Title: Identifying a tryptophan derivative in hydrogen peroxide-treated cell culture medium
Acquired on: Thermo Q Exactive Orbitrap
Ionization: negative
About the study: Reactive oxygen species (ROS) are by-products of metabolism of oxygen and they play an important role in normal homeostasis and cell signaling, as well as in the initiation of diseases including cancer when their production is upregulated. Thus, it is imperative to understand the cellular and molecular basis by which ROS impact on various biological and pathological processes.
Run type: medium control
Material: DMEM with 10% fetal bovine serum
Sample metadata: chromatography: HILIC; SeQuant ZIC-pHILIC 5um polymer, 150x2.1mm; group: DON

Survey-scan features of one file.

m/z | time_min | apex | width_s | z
168.948 | 21.61 | 2.8e4 | 252 | -
328.925 | 21.70 | 9.1e4 | 198 | -
93.018 | 21.70 | 5.3e4 | 6 | -
406.903 | 21.73 | 1.2e5 | 211 | -
93.018 | 21.77 | 6.3e4 | 11 | -
407.902 | 21.79 | 2.6e4 | 155 | -
174.954 | 21.91 | 6.1e4 | 25 | -
93.018 | 21.96 | 6.0e4 | 6 | -
75.993 | 21.96 | 2.5e4 | 547 | -
98.966 | 21.98 | 6.2e4 | 65 | -
94.963 | 21.98 | 4.4e4 | 25 | -
74.993 | 22.02 | 2.3e5 | 320 | -
92.024 | 22.05 | 4.8e4 | 75 | -
94.996 | 22.07 | 4.8e4 | 18 | -
134.960 | 22.12 | 3.3e4 | 540 | -
91.039 | 22.14 | 1.3e5 | 17 | -
93.018 | 22.25 | 6.1e4 | 10 | -
94.963 | 22.32 | 4.3e4 | 29 | -
94.996 | 22.35 | 5.0e4 | 60 | -
194.939 | 22.37 | 4.0e4 | 79 | -
132.867 | 22.60 | 3.6e4 | 210 | -
91.039 | 22.62 | 1.3e5 | 17 | -
93.018 | 22.62 | 6.4e4 | 15 | -
174.954 | 22.72 | 5.8e4 | 86 | -
105.935 | 22.74 | 1.7e5 | 345 | -
94.963 | 22.74 | 4.5e4 | 26 | -
91.005 | 22.74 | 2.5e4 | 26 | -
93.018 | 22.76 | 5.9e4 | 11 | -
91.039 | 22.81 | 1.4e5 | 12 | -
91.037 | 22.83 | 2.5e4 | 35 | -
98.966 | 22.86 | 6.4e4 | 11 | -
94.997 | 22.86 | 4.4e4 | 17 | -
392.864 | 22.86 | 2.7e4 | 180 | -
127.896 | 22.88 | 3.5e4 | 333 | -
93.018 | 22.95 | 6.5e4 | 8 | -
154.959 | 22.95 | 5.6e4 | 221 | -
250.948 | 23.02 | 9.1e4 | 228 | -
91.005 | 23.02 | 2.6e4 | 35 | -
114.935 | 23.04 | 1.1e5 | 200 | -
93.018 | 23.04 | 5.9e4 | 15 | -
98.966 | 23.04 | 5.9e4 | 19 | -
94.963 | 23.04 | 4.8e4 | 12 | -
254.919 | 23.11 | 5.2e4 | 202 | -
212.834 | 23.13 | 2.4e4 | 172 | -
314.886 | 23.16 | 3.9e4 | 195 | -
172.970 | 23.23 | 1.8e5 | 210 | -
116.933 | 23.25 | 7.1e4 | 807 | -
118.008 | 23.25 | 6.1e4 | 215 | -
93.018 | 23.32 | 6.2e4 | 12 | -
107.035 | 23.43 | 8.0e4 | 7 | -
132.056 | 23.43 | 3.0e4 | 8 | -
122.035 | 23.46 | 3.1e4 | 14 | -
91.029 | 23.46 | 2.6e4 | 22 | -
93.018 | 23.53 | 5.9e4 | 17 | -
91.005 | 23.53 | 2.5e4 | 37 | -
114.935 | 23.64 | 8.5e4 | 18 | -
98.966 | 23.64 | 5.9e4 | 33 | -
156.908 | 23.78 | 2.5e5 | 24 | 1
160.909 | 23.83 | 7.5e4 | 24 | -
93.018 | 23.85 | 5.8e4 | 11 | -
200.898 | 23.85 | 2.4e4 | 19 | -
83.024 | 23.89 | 8.8e4 | 127 | -
98.966 | 23.94 | 6.8e4 | 33 | -
116.959 | 23.94 | 5.5e4 | 567 | -
114.937 | 23.94 | 3.4e4 | 24 | -
194.952 | 23.99 | 4.7e4 | 104 | -
160.949 | 24.06 | 2.4e4 | 208 | -
120.971 | 24.12 | 2.0e5 | 183 | -
101.980 | 24.16 | 6.1e4 | 18 | -
178.975 | 24.16 | 5.2e4 | 12 | -
91.005 | 24.16 | 2.9e4 | 15 | -
244.947 | 24.16 | 2.4e4 | 5 | -
91.039 | 24.18 | 1.8e5 | 102 | -
158.934 | 24.18 | 1.3e5 | 21 | -
140.965 | 24.18 | 1.2e5 | 250 | -
134.985 | 24.18 | 8.7e4 | 15 | -
107.933 | 24.18 | 7.6e4 | 349 | -
204.913 | 24.18 | 7.0e4 | 12 | -
125.898 | 24.18 | 6.9e4 | 226 | -
160.964 | 24.18 | 5.4e4 | 12 | -
240.950 | 24.18 | 2.7e4 | 7 | -
222.915 | 24.21 | 1.9e5 | 25 | -
200.957 | 24.21 | 1.9e5 | 15 | -
262.907 | 24.21 | 1.4e5 | 17 | -
246.930 | 24.21 | 1.2e5 | 17 | -
125.899 | 24.21 | 9.8e4 | 336 | -
196.935 | 24.21 | 5.6e4 | 12 | -
178.933 | 24.21 | 2.5e4 | 8 | -
180.957 | 24.24 | 1.7e5 | 14 | -
188.985 | 24.24 | 1.6e5 | 12 | -
266.929 | 24.24 | 1.4e5 | 20 | -
122.991 | 24.24 | 1.4e5 | 8 | -
238.913 | 24.24 | 9.3e4 | 10 | -
292.908 | 24.24 | 8.8e4 | 13 | -
264.899 | 24.24 | 8.1e4 | 15 | -
394.851 | 24.24 | 6.9e4 | 11 | -
286.047 | 24.24 | 6.9e4 | 16 | -
158.943 | 24.24 | 6.6e4 | 11 | -
224.915 | 24.24 | 5.4e4 | 9 | -
306.922 | 24.24 | 5.0e4 | 7 | -
310.878 | 24.24 | 4.5e4 | 9 | -
350.870 | 24.24 | 3.2e4 | 7 | -
328.880 | 24.28 | 1.4e5 | 20 | -
224.906 | 24.28 | 9.0e4 | 13 | -
258.909 | 24.28 | 8.7e4 | 8 | -
434.844 | 24.28 | 6.4e4 | 12 | -
141.007 | 24.28 | 3.4e4 | 8 | -
364.874 | 24.31 | 1.4e5 | 22 | -
356.885 | 24.31 | 1.2e5 | 10 | -
372.893 | 24.31 | 1.0e5 | 16 | -
366.884 | 24.31 | 8.5e4 | 8 | -
283.906 | 24.31 | 7.4e4 | 10 | -
244.906 | 24.31 | 7.0e4 | 13 | -
330.871 | 24.31 | 4.6e4 | 11 | -
286.922 | 24.31 | 3.9e4 | 10 | -
122.942 | 24.34 | 1.9e5 | 12 | -
332.901 | 24.34 | 1.2e5 | 18 | -
250.920 | 24.34 | 1.0e5 | 16 | -
162.845 | 24.34 | 7.8e4 | 26 | -
313.902 | 24.34 | 6.5e4 | 10 | -
365.870 | 24.34 | 6.4e4 | 12 | -
246.898 | 24.34 | 6.1e4 | 12 | -
138.424 | 24.34 | 5.7e4 | 10 | -
74.268 | 24.38 | 1.8e5 | 23 | -
69.786 | 24.38 | 9.6e4 | 8 | -
226.269 | 24.38 | 8.8e4 | 10 | -
279.346 | 24.38 | 7.7e4 | 10 | -
121.881 | 24.38 | 7.6e4 | 48 | -
88.386 | 24.38 | 7.4e4 | 41 | -
100.565 | 24.38 | 7.1e4 | 10 | -
409.867 | 24.38 | 6.8e4 | 10 | -
131.310 | 24.38 | 5.5e4 | 16 | -
67.604 | 24.38 | 5.5e4 | 10 | -
84.990 | 24.41 | 2.4e5 | 43 | -
334.787 | 24.41 | 2.3e5 | 14 | -
399.871 | 24.41 | 1.6e5 | 40 | -
166.918 | 24.41 | 1.5e5 | 14 | -
166.996 | 24.41 | 1.5e5 | 14 | -
180.925 | 24.41 | 1.4e5 | 44 | -
184.922 | 24.41 | 1.2e5 | 45 | -
201.335 | 24.41 | 1.0e5 | 37 | -
134.594 | 24.41 | 9.9e4 | 41 | -
78.487 | 24.41 | 9.0e4 | 12 | -
124.053 | 24.41 | 8.8e4 | 31 | -
71.541 | 24.41 | 8.0e4 | 27 | -
418.905 | 24.45 | 2.4e5 | 38 | -
344.877 | 24.45 | 2.0e5 | 49 | -
800.773 | 24.45 | 1.8e5 | 29 | -
608.852 | 24.45 | 1.8e5 | 33 | -
688.137 | 24.45 | 1.5e5 | 33 | -
842.764 | 24.45 | 1.4e5 | 27 | -
494.371 | 24.45 | 1.2e5 | 29 | -
655.793 | 24.45 | 1.1e5 | 10 | -
157.130 | 24.45 | 1.1e5 | 37 | -
331.894 | 24.45 | 1.0e5 | 10 | -
440.693 | 24.45 | 1.0e5 | 33 | 3
547.855 | 24.45 | 9.9e4 | 36 | -
161.951 | 24.45 | 8.6e4 | 14 | -
506.626 | 24.45 | 7.3e4 | 31 | -
194.646 | 24.45 | 6.8e4 | 22 | -
787.809 | 24.45 | 6.8e4 | 12 | -
772.247 | 24.48 | 2.5e5 | 33 | -
527.344 | 24.48 | 2.1e5 | 34 | -
402.372 | 24.48 | 1.5e5 | 34 | -
496.344 | 24.48 | 1.3e5 | 12 | -
895.748 | 24.48 | 1.3e5 | 25 | -
162.846 | 24.48 | 1.3e5 | 30 | -
69.786 | 24.48 | 1.2e5 | 8 | -
353.545 | 24.48 | 1.2e5 | 31 | -
653.319 | 24.48 | 1.2e5 | 19 | -
397.860 | 24.48 | 1.2e5 | 23 | -
269.004 | 24.48 | 1.1e5 | 37 | -
101.040 | 24.48 | 1.1e5 | 40 | -
703.516 | 24.48 | 1.0e5 | 34 | -
115.443 | 24.48 | 1.0e5 | 38 | -
133.887 | 24.48 | 9.8e4 | 14 | -
472.840 | 24.48 | 9.4e4 | 39 | -
100.929 | 24.48 | 8.3e4 | 18 | -
299.265 | 24.48 | 7.9e4 | 17 | -
758.782 | 24.52 | 2.1e5 | 27 | -
505.362 | 24.52 | 2.0e5 | 21 | 2
261.918 | 24.52 | 2.0e5 | 33 | -
163.073 | 24.52 | 1.6e5 | 17 | -
291.895 | 24.52 | 1.6e5 | 44 | -
754.419 | 24.52 | 1.6e5 | 24 | -
353.889 | 24.52 | 1.6e5 | 37 | -
258.559 | 24.52 | 1.4e5 | 35 | -
229.121 | 24.52 | 1.3e5 | 32 | -
473.847 | 24.52 | 1.2e5 | 32 | -
295.180 | 24.52 | 8.6e4 | 8 | -
180.765 | 24.52 | 7.6e4 | 25 | -
223.511 | 24.52 | 7.4e4 | 42 | -
108.658 | 24.52 | 7.0e4 | 29 | -
833.746 | 24.55 | 2.4e5 | 24 | -
686.779 | 24.55 | 2.4e5 | 27 | -
661.451 | 24.55 | 2.3e5 | 19 | -
296.919 | 24.55 | 2.3e5 | 25 | -
357.908 | 24.55 | 2.2e5 | 38 | -
516.353 | 24.55 | 2.0e5 | 31 | 2
124.971 | 24.55 | 1.9e5 | 49 | -
